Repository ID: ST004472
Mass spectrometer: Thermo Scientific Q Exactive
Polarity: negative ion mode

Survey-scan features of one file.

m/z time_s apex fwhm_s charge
114.031 490 9.4e4 9 -
214.995 490 4.5e4 9 -
97.004 490 4.1e4 9 -
359.151 492 6.3e4 12 -
79.939 493 6.5e4 12 -
200.023 493 4.7e4 25 -
218.053 496 4.7e4 28 -
76.970 497 2.1e5 80 -
155.027 497 8.5e4 152 -
281.108 497 7.9e4 18 -
176.983 500 5.2e4 71 -
187.087 500 4.5e4 7 -
244.109 502 1.9e5 9 1
286.912 502 1.0e5 45 -
199.058 502 5.5e4 25 -
232.924 502 4.9e4 56 -
288.909 502 4.3e4 45 -
235.953 503 2.7e5 67 -
163.082 503 1.3e5 28 -
278.000 503 1.2e5 76 -
226.801 503 6.3e4 59 -
224.803 505 1.4e5 67 -
156.998 505 9.6e4 113 -
183.092 505 5.5e4 10 -
187.107 505 4.1e4 104 -
96.977 506 7.3e4 82 -
313.931 508 5.3e4 53 -
174.036 511 1.7e5 22 -
176.033 511 5.6e4 16 -
99.006 517 1.5e5 77 -
172.088 517 4.8e4 18 -
177.905 517 4.6e4 70 -
130.051 517 4.4e4 12 -
259.113 518 1.4e5 16 -
235.068 518 4.9e4 12 -
132.900 519 1.5e5 90 -
141.070 519 5.8e4 40 -
187.041 519 4.4e4 9 -
89.051 521 1.6e5 10 -
88.997 521 1.5e5 15 -
103.006 521 7.7e4 6 -
313.097 521 7.0e4 12 -
135.894 522 3.3e5 93 -
196.994 522 1.3e5 78 -
189.042 522 5.4e4 66 -
153.103 524 2.5e5 10 -
176.002 524 2.0e5 15 -
161.035 524 7.9e4 159 -
229.072 524 5.6e4 10 -
185.043 525 1.6e5 12 -
336.135 525 1.6e5 15 1
137.892 525 1.1e5 90 -
201.057 525 9.6e4 10 -
71.013 525 7.6e4 113 -
249.051 533 8.2e4 10 -
103.007 533 5.5e4 13 -
74.962 533 5.2e4 74 -
206.046 533 5.0e4 10 -
128.035 535 2.6e5 16 -
141.070 535 7.0e4 33 -
181.009 535 6.9e4 42 -
156.965 535 4.9e4 42 -
84.045 535 4.9e4 17 -
198.892 535 4.5e4 45 -
180.926 535 4.4e4 42 -
123.988 537 8.0e4 41 -
132.982 538 4.9e4 22 -
150.948 538 4.2e4 55 -
153.103 540 1.3e5 12 -
235.072 541 1.3e5 17 -
202.989 541 1.0e5 6 -
236.953 543 1.1e5 62 -
283.023 543 7.1e4 11 -
307.067 543 5.4e4 9 -
106.041 544 4.2e5 110 -
285.085 544 3.4e5 11 1
143.107 544 3.1e5 277 -
194.906 544 2.8e5 72 -
225.064 544 2.2e5 9 -
288.060 544 1.5e5 13 -
190.026 544 9.2e4 110 -
72.009 544 7.3e4 86 -
164.034 544 6.9e4 20 -
241.217 544 4.8e4 123 -
211.882 544 4.3e4 49 -
105.046 544 4.1e4 32 -
109.040 546 3.4e5 52 -
171.139 546 2.5e5 278 -
119.050 546 2.4e5 6 -
142.066 546 2.4e5 7 -
239.059 546 2.2e5 13 -
121.944 546 2.0e5 217 -
299.070 546 1.5e5 13 -
318.999 546 1.1e5 15 -
159.092 546 7.5e4 11 -
164.101 546 6.8e4 23 -
151.026 546 6.7e4 21 -
96.009 546 6.6e4 92 -
117.055 546 6.2e4 36 -
210.040 546 6.1e4 8 -
180.066 546 4.4e4 64 -
148.970 546 4.1e4 18 -
429.154 547 2.2e5 10 1
118.066 547 2.2e5 6 -
204.079 547 1.9e5 11 -
407.172 547 1.8e5 8 1
312.908 547 1.8e5 11 -
356.171 547 1.6e5 18 1
487.112 547 1.6e5 8 -
330.918 547 1.3e5 13 1
227.201 547 9.5e4 149 -
169.087 547 6.6e4 113 -
277.015 547 6.6e4 11 -
156.005 547 6.4e4 113 -
241.056 547 6.2e4 11 -
327.086 547 5.0e4 14 -
545.071 547 4.6e4 8 -
130.066 547 4.5e4 10 -
195.906 547 4.5e4 52 -
489.109 547 4.4e4 8 -
352.213 547 4.4e4 110 -
89.051 548 1.1e5 10 -
143.071 548 9.3e4 8 -
221.104 548 8.9e4 51 -
320.997 548 8.8e4 15 -
577.204 548 7.8e4 11 -
398.123 548 6.9e4 13 -
425.123 548 5.6e4 17 -
213.186 548 5.5e4 92 -
193.910 548 5.3e4 110 -
145.050 548 5.3e4 81 -
247.990 548 4.6e4 18 -
209.154 548 4.4e4 107 -
390.143 550 4.4e5 11 1
119.050 550 4.2e5 11 1
200.048 550 3.5e5 11 -
72.009 550 1.7e5 20 -
340.033 550 1.4e5 17 -
334.152 550 1.3e5 14 -
202.045 550 1.1e5 14 -
348.139 550 9.3e4 11 -
85.029 550 9.1e4 158 -
445.091 550 8.8e4 14 -
163.063 550 5.9e4 15 -
258.921 550 5.6e4 11 -
284.096 550 5.4e4 17 -
411.140 550 5.2e4 15 -
100.933 550 5.0e4 6 -
442.085 550 4.9e4 13 -
153.868 550 4.4e4 15 -
252.941 550 4.2e4 21 -
571.186 550 4.2e4 6 -
232.069 551 3.6e5 74 -
129.055 551 3.1e5 27 -
165.006 551 3.0e5 11 -
302.106 551 2.6e5 11 1
322.061 551 2.4e5 25 -
112.985 551 1.8e5 111 -
158.061 551 1.3e5 25 -
115.920 551 1.3e5 14 -
248.054 551 1.3e5 23 -
221.800 551 1.1e5 14 -
117.928 551 1.0e5 53 -
99.926 551 8.8e4 23 -
450.085 551 8.7e4 14 -
538.192 551 6.9e4 11 -
367.106 551 6.4e4 14 -
284.267 551 6.3e4 20 -
123.858 551 6.3e4 28 -
205.867 551 5.8e4 10 -
279.989 551 5.7e4 14 -
314.905 551 5.5e4 14 -
157.077 551 5.3e4 15 -
250.145 551 5.3e4 114 -
188.905 551 4.8e4 72 -
168.030 551 4.7e4 21 -
263.996 551 4.2e4 13 -
371.104 551 4.1e4 10 -
92.928 553 4.1e5 8 -
204.064 553 2.9e5 23 -
306.083 553 1.4e5 25 -
148.906 553 9.1e4 96 -
448.102 553 8.1e4 13 -
123.945 553 7.0e4 13 -
338.037 553 6.5e4 11 -
203.868 553 5.9e4 21 -
131.071 553 5.5e4 96 -
403.074 553 4.8e4 14 -
298.016 553 4.7e4 10 -
211.134 553 4.2e4 7 -
249.049 554 2.0e5 14 -
158.939 554 1.1e5 34 -
427.118 554 8.0e4 18 -
391.125 554 7.4e4 14 -
124.905 554 7.2e4 21 -
385.108 554 7.2e4 20 -
409.091 554 6.7e4 14 -
378.214 554 6.1e4 14 -
130.051 554 5.9e4 20 -
532.175 554 5.5e4 11 -
